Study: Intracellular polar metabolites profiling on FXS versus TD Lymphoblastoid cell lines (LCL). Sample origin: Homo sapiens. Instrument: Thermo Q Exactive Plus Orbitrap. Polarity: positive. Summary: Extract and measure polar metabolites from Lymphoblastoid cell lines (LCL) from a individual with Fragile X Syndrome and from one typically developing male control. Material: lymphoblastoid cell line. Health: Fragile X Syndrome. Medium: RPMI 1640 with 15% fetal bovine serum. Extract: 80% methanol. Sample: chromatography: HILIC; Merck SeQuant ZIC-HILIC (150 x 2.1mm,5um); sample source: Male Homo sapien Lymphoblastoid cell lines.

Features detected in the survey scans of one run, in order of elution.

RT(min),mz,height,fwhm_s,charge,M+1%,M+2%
5.56,324.140,6.4e4,14,-,-,-
5.56,212.105,5.7e4,33,-,-,-
5.56,283.069,5.1e4,13,-,-,-
5.56,275.098,4.8e4,17,-,-,-
5.56,204.138,4.8e4,27,-,-,-
5.56,134.081,4.8e4,32,-,-,-
5.56,136.076,4.7e4,57,-,-,-
5.56,145.097,4.7e4,66,-,-,-
5.56,305.157,4.7e4,56,-,-,-
5.56,370.233,4.4e4,10,-,-,-
5.56,424.363,3.9e4,69,-,-,-
5.56,137.071,3.4e4,11,-,-,-
5.56,142.050,3.3e4,61,-,-,-
5.58,173.128,3.3e5,14,1,11,-
5.58,156.042,3.3e5,20,-,-,-
5.58,215.040,1.6e5,16,-,-,-
5.58,162.112,9.1e4,68,-,-,-
5.58,193.155,8.4e4,19,-,-,-
5.58,160.097,8.2e4,37,-,-,-
5.58,151.131,6.5e4,13,-,-,-
5.58,237.180,5.5e4,10,-,-,-
5.58,126.103,5.3e4,60,-,-,-
5.58,216.158,5.1e4,16,-,-,-
5.58,162.128,4.4e4,16,-,-,-
5.58,214.253,4.2e4,17,-,-,-
5.58,273.167,4.2e4,27,-,-,-
5.58,104.118,4.2e4,19,-,-,-
5.58,216.066,4.1e4,19,-,-,-
5.58,340.118,3.8e4,10,-,-,-
5.58,188.128,3.7e4,24,-,-,-
5.61,140.068,2.9e5,11,-,-,-
5.61,190.107,2.2e5,108,-,-,-
5.61,342.336,1.4e5,10,-,-,-
5.61,257.147,1.3e5,9,-,-,-
5.61,303.056,1.3e5,13,-,-,-
5.61,118.078,9.3e4,11,-,-,-
5.61,87.094,6.7e4,17,-,-,-
5.61,193.143,5.5e4,125,-,-,-
5.61,147.080,5.4e4,86,-,-,-
5.61,412.156,5.4e4,13,-,-,-
5.61,605.092,5.1e4,13,-,-,-
5.61,86.089,4.5e4,11,-,-,-
5.61,209.154,3.8e4,50,-,-,-
5.61,148.090,3.6e4,16,-,-,-
5.61,168.066,3.0e4,19,-,-,-
5.61,344.227,2.8e4,19,-,-,-
5.63,325.038,2.9e5,17,-,-,-
5.63,118.072,1.0e5,10,-,-,-
5.63,118.069,8.5e4,6,-,-,-
5.63,223.165,7.0e4,11,-,-,-
5.63,270.217,6.7e4,65,-,-,-
5.63,82.066,6.3e4,137,-,-,-
5.63,176.139,6.1e4,13,-,-,-
5.63,189.988,5.5e4,13,-,-,-
5.63,132.081,5.4e4,36,-,-,-
5.63,405.199,4.9e4,48,-,-,-
5.63,132.118,4.7e4,11,-,-,-
5.63,185.128,4.4e4,101,-,-,-
5.63,191.175,4.3e4,11,-,-,-
5.63,275.104,4.3e4,11,-,-,-
5.63,192.102,4.2e4,20,-,-,-
5.63,105.045,4.1e4,49,-,-,-
5.66,127.073,2.8e5,16,-,-,-
5.66,385.101,1.2e5,20,-,-,-
5.66,344.070,8.6e4,17,-,-,-
5.66,221.034,8.4e4,16,-,-,-
5.66,434.138,5.9e4,11,-,-,-
5.66,436.342,3.9e4,55,-,-,-
5.66,133.086,3.2e4,14,-,-,-
5.68,119.084,2.2e5,9,-,-,-
5.68,133.133,1.6e5,11,-,-,-
5.68,236.073,1.2e5,36,-,-,-
5.68,476.062,8.3e4,14,-,-,-
5.68,286.237,5.8e4,50,-,-,-
5.68,105.045,3.7e4,14,-,-,-
5.68,118.713,3.7e4,10,-,-,-
5.68,452.394,3.7e4,59,-,-,-
5.68,87.056,3.3e4,46,-,-,-
5.68,226.180,2.7e4,13,-,-,-
5.70,145.985,1.9e5,6,-,-,-
5.70,186.124,1.4e5,143,-,-,-
5.70,194.154,5.1e4,27,-,-,-
5.70,168.149,4.7e4,43,-,-,-
5.70,392.287,4.7e4,36,-,-,-
5.70,225.196,4.3e4,29,-,-,-
5.70,104.097,4.1e4,73,-,-,-
5.70,105.954,3.7e4,14,-,-,-
5.70,138.128,3.3e4,10,-,-,-
5.70,201.160,3.2e4,14,-,-,-
5.70,172.146,3.0e4,16,-,-,-
5.73,164.092,2.2e5,17,-,-,-
5.73,102.055,8.4e4,13,-,-,-
5.73,112.040,5.7e4,98,-,-,-
5.73,146.060,4.0e4,16,-,-,-
5.73,290.268,3.7e4,16,-,-,-
5.73,184.133,3.0e4,13,-,-,-
5.75,104.053,3.1e5,13,-,-,-
5.75,155.054,1.6e5,10,-,-,-
5.75,104.113,6.1e4,16,-,-,-
5.75,392.148,4.3e4,17,-,-,-
5.75,230.175,2.8e4,16,-,-,-
5.77,195.996,8.1e4,14,-,-,-
5.77,140.143,4.0e4,26,-,-,-
5.77,346.090,3.4e4,9,-,-,-
5.77,190.126,2.8e4,26,-,-,-
5.80,248.149,2.0e5,14,-,-,-
5.80,211.069,1.1e5,14,-,-,-
5.80,186.149,8.4e4,20,-,-,-
5.80,174.124,7.1e4,17,-,-,-
5.80,234.145,6.5e4,12,-,-,-
5.80,194.022,5.9e4,9,-,-,-
5.80,95.086,4.4e4,52,-,-,-
5.80,233.038,4.3e4,10,-,-,-
5.80,188.128,4.1e4,28,-,-,-
5.80,197.128,3.0e4,14,-,-,-
5.80,461.138,2.8e4,25,-,-,-
5.80,116.144,2.6e4,26,-,-,-
5.80,185.111,2.6e4,9,-,-,-
5.82,196.097,7.3e4,19,-,-,-
5.82,253.179,4.6e4,98,-,-,-
5.82,383.217,4.6e4,49,-,-,-
5.82,235.169,3.9e4,48,-,-,-
5.82,171.138,3.4e4,42,-,-,-
5.82,187.144,3.4e4,7,-,-,-
5.82,446.167,3.3e4,30,-,-,-
5.85,172.060,1.1e5,14,-,-,-
5.85,416.373,6.4e4,100,-,-,-
5.87,284.295,3.8e4,20,-,-,-
5.90,128.071,1.0e5,39,-,-,-
5.90,100.051,6.3e4,35,-,-,-
5.90,601.334,3.4e4,10,-,-,-
5.90,232.004,3.3e4,15,-,-,-
5.90,218.175,3.2e4,22,-,-,-
5.92,106.052,5.4e4,83,-,-,-
5.92,148.060,4.8e4,13,-,-,-
5.92,141.113,4.7e4,123,-,-,-
5.92,186.076,4.4e4,16,-,-,-
5.92,147.055,2.8e4,9,-,-,-
5.92,117.066,2.6e4,10,-,-,-
5.94,192.024,2.1e5,12,-,-,-
5.94,198.017,4.9e4,44,-,-,-
5.94,161.111,3.6e4,48,-,-,-
5.94,213.138,3.2e4,17,-,-,-
5.94,224.164,3.2e4,25,-,-,-
5.94,344.227,2.6e4,20,-,-,-
5.97,284.206,3.1e5,13,1,13,-
5.97,178.086,2.8e5,15,1,10,-
5.97,138.055,1.5e5,17,-,-,-
5.97,151.131,3.5e4,20,-,-,-
5.97,235.913,3.4e4,9,-,-,-
5.97,305.157,2.8e4,17,-,-,-
5.99,115.123,3.0e5,54,-,-,-
5.99,224.128,4.5e4,74,-,-,-
5.99,156.158,4.3e4,13,-,-,-
5.99,273.167,3.3e4,15,-,-,-
5.99,151.087,3.1e4,22,-,-,-
5.99,202.144,2.8e4,15,-,-,-
5.99,394.352,2.8e4,22,-,-,-
5.99,232.191,2.4e4,15,-,-,-
6.02,258.108,5.3e4,15,-,-,-
6.02,227.064,5.3e4,12,-,-,-
6.02,132.089,3.2e4,38,-,-,-
6.02,212.164,2.9e4,29,-,-,-
6.04,205.082,2.5e5,13,-,-,-
6.04,188.055,9.7e4,12,-,-,-
6.04,129.066,9.0e4,29,-,-,-
6.04,134.118,7.3e4,35,-,-,-
6.04,119.016,5.7e4,12,-,-,-
6.04,204.087,5.1e4,45,-,-,-
6.04,244.093,4.5e4,12,-,-,-
6.04,266.074,3.7e4,13,-,-,-
6.04,206.067,3.5e4,49,-,-,-
6.04,186.061,2.4e4,9,-,-,-
6.07,228.098,8.6e4,13,-,-,-
6.07,268.212,6.2e4,44,-,-,-
6.07,288.253,3.1e4,25,-,-,-
6.07,159.157,3.1e4,42,-,-,-
6.07,141.091,2.6e4,22,-,-,-
6.09,170.118,1.9e5,16,1,18,-
6.09,367.143,1.3e5,16,-,-,-
6.09,176.092,5.3e4,22,-,-,-
6.09,212.105,4.9e4,7,-,-,-
6.09,120.066,4.3e4,16,-,-,-
6.09,125.096,2.6e4,22,-,-,-
6.11,157.061,1.6e5,15,-,-,-
6.11,140.107,3.5e4,42,-,-,-
6.11,162.009,3.4e4,13,-,-,-
6.11,133.076,3.2e4,13,-,-,-
6.14,205.118,6.0e4,15,-,-,-
6.14,246.243,3.4e4,48,-,-,-
6.14,123.081,2.7e4,22,-,-,-
6.14,184.133,2.6e4,20,-,-,-
6.16,122.081,6.0e4,45,-,-,-
6.16,217.159,4.1e4,49,-,-,-
6.16,226.936,3.8e4,28,-,-,-
6.16,296.051,3.8e4,36,-,-,-
6.16,175.148,3.4e4,52,-,-,-
6.16,101.060,3.0e4,48,-,-,-
6.16,132.166,2.3e4,12,-,-,-
6.19,163.033,3.2e4,32,-,-,-
